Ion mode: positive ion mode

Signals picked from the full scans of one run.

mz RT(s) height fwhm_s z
441.330 143 1.4e4 1 -
577.263 143 8.6e3 2 1
143.998 143 5.7e4 39 1
475.255 143 1.6e4 2 2
475.507 143 1.4e4 3 -
633.333 143 1.0e4 3 3
281.113 143 3.0e4 2 -
682.040 143 1.3e4 2 3
718.040 143 9.5e3 2 3
332.180 143 8.7e3 3 -
480.777 143 1.3e4 2 2
255.945 143 1.1e4 6 -
534.288 143 8.5e3 2 3
692.043 144 1.9e4 2 3
509.607 144 1.4e4 2 3
437.261 144 7.5e4 2 2
197.173 144 1.1e4 121 -
459.242 144 8.8e3 2 2
276.181 144 2.0e4 3 -
590.304 145 1.4e4 2 2
590.056 145 1.1e4 2 2
261.143 145 3.9e4 2 -
390.188 145 1.4e4 2 -
329.694 145 1.2e4 2 2
437.570 145 1.2e4 2 3
547.622 145 1.5e4 2 -
718.306 146 2.1e4 2 1
378.631 146 2.0e4 2 2
487.258 146 1.5e4 2 2
487.508 146 1.4e4 2 2
362.191 146 1.0e4 2 -
305.158 146 1.2e5 2 1
311.176 146 6.7e4 2 1
283.175 146 3.4e4 3 1
155.155 147 3.7e4 2 1
372.460 147 9.5e3 2 2
496.277 147 8.9e3 2 3
372.712 147 8.7e3 2 -
324.139 147 6.2e4 2 1
368.128 147 5.8e4 2 1
